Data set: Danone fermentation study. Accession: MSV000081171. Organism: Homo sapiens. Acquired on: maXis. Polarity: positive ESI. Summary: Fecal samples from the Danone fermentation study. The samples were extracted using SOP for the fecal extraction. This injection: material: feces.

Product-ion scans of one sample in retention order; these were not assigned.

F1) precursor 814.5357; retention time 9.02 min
81.0307:4 87.0441:18 117.0892:8 157.1226:3 175.1390:2 203.1274:4 214.1333:2 229.1443:2 292.1602:2 299.1451:2 314.2253:2 319.2097:2 331.2237:1 337.1022:5 337.2150:2 417.2539:2 588.5525:2 603.3735:2 763.0061:2 763.8665:2 764.1767:2 764.5504:2 791.5326:9 792.0430:7 792.6927:2 793.0339:3 807.1928:1 810.5838:3 811.6014:3 811.6312:3 811.9739:2 812.0618:34 812.4543:1 812.5623:28 814.5332:100

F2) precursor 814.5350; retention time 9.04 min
81.0324:4 87.0440:19 88.0462:2 117.0897:2 139.0732:2 145.0861:2 147.0832:1 175.1325:3 197.1115:2 200.1230:3 203.1187:4 229.1400:2 233.1767:5 273.1824:2 284.1592:2 287.1834:5 313.1968:2 316.2043:3 337.1010:2 337.2104:2 429.2882:2 545.3742:2 587.5540:2 679.4552:2 762.4968:2 764.1973:1 791.5319:7 792.0383:9 792.5432:4 793.0422:2 811.0766:2 811.6219:2 812.0576:29 812.4565:2 812.5589:35 814.5379:100

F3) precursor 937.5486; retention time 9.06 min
215.1422:4 219.2158:4 273.1452:4 278.1577:3 307.2625:5 320.1815:3 337.1063:6 338.1132:4 349.2195:3 396.0183:3 591.4448:4 605.2811:4 619.4370:4 620.4399:4 673.4628:3 676.2878:4 751.3131:7 752.3331:6 765.5784:5 767.4251:4 779.4332:4 781.4095:3 807.4055:10 856.4158:4 880.6894:5 881.4886:7 882.4948:4 933.6285:5 933.6956:4 933.7567:3 934.5731:4 934.6458:4 935.4585:3 935.5350:39 935.7222:4 937.5477:100

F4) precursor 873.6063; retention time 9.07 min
99.0816:3 115.0762:2 117.0898:6 118.0942:2 175.1324:6 186.1278:2 215.1508:2 233.1764:4 273.1834:2 286.8553:1 337.1031:2 360.7688:2 383.2620:2 384.9674:2 409.2683:2 413.3780:2 445.2489:2 447.2811:2 499.3356:2 505.3379:2 575.4420:2 621.4138:1 679.4467:3 679.4963:2 703.5586:2 737.5003:4 866.6419:2 870.5855:2 870.6671:2 871.1251:15 871.6296:19 873.6017:100

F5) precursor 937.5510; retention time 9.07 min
103.0408:4 145.1053:4 163.0799:5 175.1327:6 215.1629:4 233.1808:4 250.0519:4 278.0352:4 377.1942:9 383.3684:4 392.2119:4 412.9405:4 451.2328:4 587.5452:5 589.0319:4 612.4026:4 621.2199:4 621.4410:6 668.4646:5 764.5735:4 765.5767:5 807.3961:4 835.4686:4 871.5980:4 879.4578:5 880.5762:6 881.4736:14 882.4748:7 933.6653:12 934.4097:4 934.7078:4 935.5347:55 935.6280:4 935.7042:4 935.7763:5 937.5521:100

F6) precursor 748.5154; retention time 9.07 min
87.0443:8 117.0942:4 157.1054:3 160.1069:2 175.1318:7 177.1180:3 185.1173:2 204.1573:5 206.1430:3 233.1711:10 235.1593:5 242.1822:2 244.1668:3 255.0594:2 267.1533:3 271.8661:3 273.1877:4 307.2612:4 322.2123:2 347.1785:3 447.2863:3 505.3490:3 667.9000:3 670.9133:4 744.5349:3 744.8461:3 745.0278:4 745.5106:8 745.5524:5 746.0436:8 746.5377:19 746.6113:3 746.8896:2 748.5129:100

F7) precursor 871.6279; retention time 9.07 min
81.0317:11 101.0930:12 117.0924:62 157.1032:27 175.1287:24 203.1254:13 207.1283:27 233.1708:19 267.1760:20 291.2143:14 331.2290:12 365.1391:20 390.2535:11 399.4294:15 559.5204:20 619.4203:11 621.4171:18 621.4805:12 661.4520:13 669.4490:15 677.4554:11 737.4985:11 822.5701:13 863.6311:11 868.6335:18 869.1466:14 869.5878:15 869.6353:15 871.6317:100

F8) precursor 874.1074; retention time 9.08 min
81.0292:3 87.0430:1 99.0792:1 101.0949:2 117.0904:6 175.1356:2 215.1391:1 227.2034:2 233.1743:2 244.1670:2 273.1873:1 302.2070:2 337.1018:1 371.2389:1 389.2655:2 402.9427:1 447.2915:2 448.2846:1 503.3240:1 536.7318:1 563.3854:2 621.4133:2 737.4953:3 796.5474:1 822.5611:1 844.5663:1 862.9656:1 870.1321:2 870.6066:4 870.6661:1 871.1289:20 871.6263:21 872.1331:11 872.3484:1 872.6002:12 874.1055:100

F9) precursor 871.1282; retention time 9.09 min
81.0311:11 99.0786:24 117.0898:49 157.1228:10 175.1329:27 197.1118:12 233.1743:13 255.1549:17 302.7060:15 331.2178:26 389.2468:29 399.2141:10 445.2715:12 447.3037:16 503.3329:10 505.3392:10 531.4103:12 561.3544:14 563.3784:19 587.5515:13 621.4139:15 679.4660:25 680.4479:12 764.2141:11 793.5261:10 795.5593:12 796.5479:12 853.5845:23 862.5996:12 863.5948:10 867.5676:19 868.6417:16 869.1567:32 871.1313:100

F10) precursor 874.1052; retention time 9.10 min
115.0751:1 117.0917:6 118.0913:1 175.1334:4 186.1216:1 215.1364:1 233.1774:2 273.1889:3 331.2047:2 331.7329:1 389.2544:1 503.3208:1 505.3341:2 525.3448:1 545.3644:1 563.3755:2 564.3933:1 612.4056:1 621.4211:2 677.4305:1 679.4619:3 680.4713:1 737.5008:1 738.5070:1 795.5544:2 853.5890:1 862.6293:1 863.1183:1 870.6035:2 871.0359:1 871.1234:17 871.5559:1 871.6269:17 872.0648:2 872.1282:13 874.1068:100

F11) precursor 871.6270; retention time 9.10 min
87.0441:18 99.0785:11 117.0898:32 175.1326:22 207.1247:11 215.1421:13 233.1757:23 273.1855:10 291.2167:14 313.1996:15 389.2482:16 447.2913:14 505.3329:12 525.3564:9 563.3685:12 564.3804:9 619.3989:9 621.4113:15 677.4342:9 679.4609:12 737.5040:16 738.5078:7 785.5150:10 795.5549:14 796.5519:11 853.5637:8 862.6149:10 868.5978:14 868.6385:9 869.1730:15 869.5615:8 869.6403:11 870.1238:11 871.6273:100

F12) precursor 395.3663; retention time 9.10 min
80.0559:5 81.0711:16 85.1017:8 93.0676:8 99.1148:7 106.0690:5 107.0766:5 119.0838:7 121.1034:5 124.0453:5 133.0996:21 135.1138:11 138.1380:5 141.0671:5 142.0558:7 143.0841:5 145.1005:25 147.1144:8 157.1039:10 159.1140:5 166.0429:6 173.1313:14 174.1340:5 187.1474:4 207.0627:5 215.1770:9 255.2159:17 287.2781:5 297.2509:6 301.2134:5 311.2727:8 337.1035:9 339.2955:5 379.3139:9 393.2089:14 395.3632:100

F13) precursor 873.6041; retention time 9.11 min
87.0440:1 99.0807:2 117.0891:4 118.0906:1 175.1313:1 176.1322:1 186.1246:2 215.1461:2 233.1731:1 244.1575:1 273.1911:1 273.6965:1 291.2174:1 313.1972:1 331.2160:1 360.2547:1 389.2605:2 418.2859:1 447.2924:2 505.3334:2 563.3767:2 621.4138:1 622.4169:1 679.4734:1 737.5044:1 738.5106:1 795.5439:1 853.5844:1 863.1014:1 869.6271:1 870.1047:1 870.6356:1 870.9922:1 871.1254:15 871.6265:20 873.6041:100

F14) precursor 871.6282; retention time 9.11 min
81.0303:6 99.0805:6 117.0916:26 157.1228:6 175.1304:15 207.1240:5 215.1415:9 233.1744:12 255.1574:6 273.1807:7 291.2232:6 309.2396:5 313.2039:6 337.1038:5 389.2482:17 447.2929:21 467.3167:5 505.3299:17 563.3768:15 564.3861:6 619.3967:5 621.4149:18 622.4087:8 677.4355:6 679.4544:15 737.5068:19 795.5438:9 853.5967:8 854.5959:5 862.6100:5 863.1172:6 868.6536:18 869.1592:6 869.6321:7 870.1030:9 871.6317:100

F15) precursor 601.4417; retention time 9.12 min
87.0455:4 89.0604:3 151.1088:2 173.9438:3 177.8016:3 183.7879:3 223.2496:4 229.8729:2 245.2279:2 281.9232:3 292.2198:2 295.0788:2 315.1586:4 316.1580:2 316.2069:2 317.1115:5 317.1735:100 318.1768:16 319.1776:4 319.2122:3 325.8891:4 365.1414:3 412.3634:3 456.9268:3 465.3525:3 501.2847:2 561.0314:2 598.3297:2 598.4579:11 599.4323:11 601.4417:83

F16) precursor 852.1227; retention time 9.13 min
87.0431:29 88.0470:8 99.0784:10 101.0948:17 108.0839:12 115.0751:32 117.0901:94 137.1055:18 146.1092:10 157.1208:12 175.1326:100 195.1494:12 204.1519:38 233.1750:84 234.1767:14 262.1967:33 271.1998:9 291.2144:25 307.2649:12 320.2323:8 337.1040:11 349.2609:26 407.2963:22 483.3520:11 505.3385:9 657.4890:9 685.4976:8 805.5307:9 806.5197:10 808.0095:60 808.9942:11 848.5824:13 849.5828:12 850.0569:21 850.1008:10 850.6122:9

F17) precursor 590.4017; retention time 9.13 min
117.0888:4 186.1224:6 247.8310:3 297.2556:2 303.1566:2 310.3105:5 447.2864:3 505.3338:2 545.3582:3 587.4514:2 587.5475:100 588.3872:3 588.5517:45 588.7592:3 588.8396:2 590.4039:83

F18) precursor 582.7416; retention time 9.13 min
81.0318:100 87.0433:29 117.0899:86 157.1287:29 175.1325:52 177.1392:28 215.1606:26 233.1739:67 244.1693:35 247.8308:70 267.1816:38 273.1846:63 281.2649:24 282.2812:31 299.3066:31 302.2054:68 310.3098:41 311.3065:28 324.2951:28 331.2323:41 360.7546:30 389.2550:44 400.2829:28 409.2613:77 438.2852:29 447.2899:49 448.2842:33 466.8069:26 467.3091:47 467.8115:34 505.3320:29 550.5067:25 554.3754:30 563.3649:37 579.4295:38 579.5463:45

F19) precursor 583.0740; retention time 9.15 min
81.0327:42 99.0783:46 115.0760:40 117.0909:97 157.1022:28 167.1042:28 186.1246:44 215.1446:58 233.1714:43 244.1632:28 247.7879:32 247.8312:100 273.1859:59 282.2793:29 297.1960:24 302.2128:61 310.3114:24 311.2125:23 313.1959:22 324.2913:23 380.2476:30 380.7487:46 389.2484:45 409.2689:65 409.7538:22 438.2909:58 447.2902:37 487.3198:25 505.3378:49 552.2819:23 562.5154:27 563.3808:23 581.0530:34

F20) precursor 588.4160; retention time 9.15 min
81.0305:48 117.0897:43 157.1004:70 175.1315:42 186.1238:87 228.8158:67 233.1733:57 247.8332:84 267.1806:57 273.1864:58 286.8646:58 291.2116:43 310.3122:70 331.2250:49 445.2875:48 447.2941:100 505.3374:86 563.3825:86 564.3935:41

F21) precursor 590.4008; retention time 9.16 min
81.0316:4 99.0802:2 117.0908:5 157.1028:2 175.1358:2 215.1451:3 244.1662:2 247.8314:4 267.1751:4 273.1851:5 302.2087:3 310.3059:3 360.7269:2 364.2477:2 380.7599:2 389.2508:4 467.8092:2 587.4459:4 587.5491:67 588.3860:3 588.4349:4 588.5535:29 588.7200:2 590.4019:100

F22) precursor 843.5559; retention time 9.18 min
81.0266:2 87.0440:18 117.0898:3 200.1223:4 203.1277:6 233.1710:2 258.1649:3 261.1674:3 316.2055:3 329.1920:2 337.1028:3 457.2794:2 649.4325:2 683.3881:2 763.5116:2 791.5522:2 792.0270:2 798.0431:2 807.9904:2 820.5550:12 821.0552:8 821.5580:4 823.5344:2 839.5413:2 839.5975:2 839.9042:2 840.1054:2 840.2766:2 840.6034:2 840.9026:4 841.0814:26 841.2534:5 841.5831:29 841.9179:7 843.5585:100

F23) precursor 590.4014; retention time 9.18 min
81.0296:2 175.1328:3 186.1214:5 206.1397:3 215.1450:4 228.8167:4 244.1625:6 247.8312:4 273.1974:2 306.2048:3 310.3107:2 311.3104:3 313.2009:2 327.3369:3 380.2509:2 409.2638:3 438.2881:3 447.2936:3 448.2962:2 547.3876:2 563.3703:3 587.4625:2 587.5504:36 588.4667:2 588.5537:27 590.3979:100

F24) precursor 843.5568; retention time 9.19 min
87.0434:13 88.0459:2 99.0796:1 101.0979:2 115.0787:2 117.0923:2 229.1447:2 233.1711:2 258.1640:3 261.1706:2 287.1819:1 337.1010:2 341.1904:2 345.2252:1 365.1408:2 389.2607:1 400.2439:1 487.3261:2 649.4070:1 707.4471:2 791.5283:2 807.9967:1 820.5516:4 821.0667:4 821.5677:5 822.0490:2 839.5967:3 839.9201:2 840.2287:2 840.9030:5 841.0775:31 841.2449:5 841.5814:34 841.6823:2 841.9074:4 843.5579:100

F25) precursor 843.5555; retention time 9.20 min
81.0314:2 87.0439:14 88.0477:2 101.0969:2 115.0731:2 117.0907:2 145.0841:2 175.1330:2 200.1211:2 203.1286:3 229.1413:4 244.1635:1 258.1649:3 261.1649:2 287.1825:1 292.2135:1 316.2047:1 337.1071:1 365.1383:1 457.2787:1 475.2821:2 591.3715:1 707.4482:1 820.5523:8 821.0524:5 821.5550:4 834.9461:1 839.5971:2 840.1031:1 840.6033:2 840.8998:5 841.0789:32 841.2271:3 841.5818:31 841.9066:3 843.5596:100

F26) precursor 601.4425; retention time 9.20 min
315.1591:4 317.1712:100 318.1750:18 319.1839:7 365.1311:3 411.3612:55 412.3668:24 413.3641:7 414.3697:2 598.4622:3 599.4324:10 601.4429:96

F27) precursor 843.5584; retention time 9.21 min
81.0306:1 87.0428:12 117.0881:1 145.0850:2 157.1230:1 175.1325:2 200.1202:2 203.1292:3 229.1422:3 258.1707:3 287.1832:2 319.2122:1 337.1018:1 341.1929:1 417.2448:1 475.2893:2 591.3697:1 677.5068:1 678.5161:1 791.5286:1 820.5546:5 821.0580:7 821.5495:3 839.6163:2 839.9117:2 840.0899:2 840.5886:2 840.6526:1 840.8875:3 841.0086:1 841.0799:30 841.2305:3 841.5824:32 841.6618:2 841.9152:3 843.5575:100

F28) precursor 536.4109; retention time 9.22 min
87.0427:3 97.1036:2 123.1179:2 173.1133:2 175.0980:2 181.2033:2 234.1187:3 246.0296:2 248.1236:2 249.0744:2 260.1208:2 263.2310:2 280.2357:2 281.3036:2 282.2788:40 283.2808:10 284.2724:6 284.8082:2 296.8036:2 299.2803:2 299.3062:8 338.1165:2 354.3142:2 506.3611:2 518.4198:2 519.6068:2 520.5300:2 522.4926:2 527.9952:2 529.0090:2 533.3332:2 533.3708:3 533.4158:2 534.4102:3 534.5720:2 536.4117:100

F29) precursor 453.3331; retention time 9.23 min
81.0686:4 99.0812:4 113.1318:8 114.0981:5 127.0209:4 143.1056:3 145.0156:3 155.0135:3 155.0707:4 170.8898:3 183.0468:6 187.0354:68 188.0059:4 205.0437:6 206.8753:4 215.0640:3 262.1651:3 270.3100:4 285.2271:3 311.1341:3 376.2968:4 388.7726:6 390.7748:3 407.3003:3 411.0945:6 411.2709:3 413.2638:4 433.4449:3 451.3048:4 451.3757:4 453.3346:100

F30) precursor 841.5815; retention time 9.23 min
87.0441:45 99.0792:6 117.0896:8 145.0867:6 175.1310:15 203.1263:9 229.1418:6 337.1013:9 341.2128:7 373.9138:6 705.5229:6 762.4753:6 762.5274:7 791.5314:9 792.0446:6 797.5424:6 820.5523:38 821.0461:25 821.5403:9 838.5411:7 838.6060:18 839.1063:12 839.2328:15 839.5725:10 839.6086:11 839.8831:5 841.5767:100

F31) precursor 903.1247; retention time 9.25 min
99.0829:4 101.0674:4 117.0901:7 157.1176:4 158.1207:4 175.1313:6 215.1568:3 302.2117:8 338.1085:5 349.2534:4 365.1381:3 387.0711:3 407.3093:4 501.3991:3 561.4214:4 563.4276:3 587.5485:4 588.5610:4 621.4167:4 733.5519:3 795.5335:3 846.3118:3 853.5801:4 873.6064:8 899.1139:4 899.3029:3 899.4509:3 899.6485:6 899.6987:10 899.9597:4 900.1512:17 900.2952:7 900.6573:33 901.1406:14 901.6052:28 903.1282:100

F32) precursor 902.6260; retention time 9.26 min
81.0305:2 99.0757:3 101.0672:3 175.1290:3 233.1765:6 302.1985:2 337.0992:2 360.2496:3 389.2581:3 418.2879:2 505.3325:2 563.3182:2 587.5411:4 588.5447:2 677.4478:3 734.5239:3 735.4682:2 735.5147:3 737.4949:5 814.5448:2 815.0458:2 816.5568:2 873.6307:2 893.6313:2 898.5930:2 898.6543:5 899.0930:3 899.1417:6 899.6235:8 899.7377:3 899.9642:3 900.1456:23 900.3145:4 900.6533:32 900.9871:3 902.6240:100

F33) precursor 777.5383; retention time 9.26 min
99.0819:5 101.0953:3 115.0756:4 117.0895:7 157.1205:4 175.1294:4 215.1405:7 227.2078:3 234.1562:3 283.2635:5 293.2202:4 293.7059:3 356.0634:4 365.1540:3 371.1035:4 399.2350:3 399.4103:4 429.2881:4 429.9737:3 431.3655:3 530.3512:3 693.9863:18 694.9904:3 746.6371:3 756.5175:4 757.4395:3 768.2035:3 774.3646:3 775.0590:13 775.5540:23 775.6281:5 777.5347:100

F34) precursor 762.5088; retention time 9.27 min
81.0318:8 87.0429:9 88.0473:5 99.0789:7 101.0718:11 101.0940:11 108.0877:4 115.0736:4 117.0930:17 157.1203:21 175.1327:17 203.1156:4 206.1358:5 235.1588:12 255.1565:5 265.1036:5 273.2027:5 293.2009:5 313.8167:6 337.1189:5 353.2272:5 412.2849:4 429.2807:5 431.1799:5 445.2299:8 739.5144:6 740.0116:7 758.4994:5 759.5497:10 760.0247:29 760.1034:4 760.5386:36 760.6455:6 762.5150:100

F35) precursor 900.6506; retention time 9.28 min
87.0463:10 99.0811:30 101.0952:13 117.0882:19 118.0918:8 175.1315:18 233.1718:10 271.1471:9 320.2327:9 331.2107:8 389.2555:21 429.2762:15 505.3524:20 545.3751:14 546.3615:9 561.3663:10 587.4271:9 587.5487:9 621.4078:14 659.4922:9 679.4545:13 735.4667:14 736.5228:8 737.5025:18 814.5361:16 816.0676:14 853.5792:9 897.6619:10 898.1748:17 898.6688:23 899.1439:19 900.6488:100

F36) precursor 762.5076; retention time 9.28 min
81.0316:8 87.0461:14 99.0775:15 100.0827:6 101.0711:15 117.0898:18 157.1235:28 158.1251:6 177.1204:5 206.1385:13 215.1564:5 233.1759:6 235.1653:6 255.1556:5 337.1023:6 371.2350:5 382.9276:5 385.2489:5 429.2595:5 642.4845:5 645.4348:5 735.5314:5 739.9955:5 758.5218:8 759.5279:10 759.6060:5 760.0328:25 760.5433:27 762.5158:100

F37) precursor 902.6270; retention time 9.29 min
83.0867:1 87.0447:2 117.0918:4 157.1017:2 175.1346:3 233.1772:1 273.1844:2 291.2208:1 329.1897:1 332.2242:1 447.2863:1 487.3250:1 505.3422:1 563.3629:2 587.5422:1 621.4353:1 622.4111:1 679.4651:2 680.4560:1 737.5082:2 815.5612:1 853.5799:1 898.6721:1 899.1566:2 899.6191:2 899.6680:3 899.9448:1 899.9836:2 900.1493:16 900.6498:19 900.7876:1 902.6243:100

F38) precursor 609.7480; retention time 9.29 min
87.0461:6 115.0809:4 117.0883:6 175.1341:6 186.1275:7 215.1401:8 215.1786:3 244.1645:7 249.1815:3 257.2262:3 306.2061:3 331.2038:6 371.2426:5 384.2638:3 389.2552:4 429.2851:4 445.2820:3 554.3596:3 563.3710:3 591.4951:3 603.4180:3 604.3021:3 606.4398:6 606.4893:4 607.4858:9 607.7587:3 609.7483:100

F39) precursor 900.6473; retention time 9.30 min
81.0298:10 99.0805:14 101.0935:9 115.0747:7 117.0901:20 157.1189:7 175.1308:21 176.1350:10 214.1354:7 233.1764:14 273.1808:10 389.2447:16 447.2888:14 448.3039:9 505.3326:21 563.3754:20 621.4227:15 622.4225:9 679.4600:13 680.4724:9 681.4621:7 737.5051:21 795.5435:9 841.6345:10 853.5889:8 874.5963:9 897.6179:15 897.6738:14 898.1863:8 898.6724:12 899.1442:13 900.6478:100

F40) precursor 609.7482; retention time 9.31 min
81.0277:4 87.0449:4 117.0888:9 175.1315:5 186.1288:4 193.1227:3 215.1437:8 233.1735:6 247.8334:6 267.1774:6 273.1923:4 283.2617:4 302.2040:4 331.2269:4 389.2490:4 400.2728:4 411.3650:3 423.3615:9 429.2740:3 447.2914:5 496.3246:4 505.3376:4 561.3804:3 563.3795:5 604.5446:3 605.5549:3 606.4974:4 606.6976:4 607.4774:7 609.7488:100
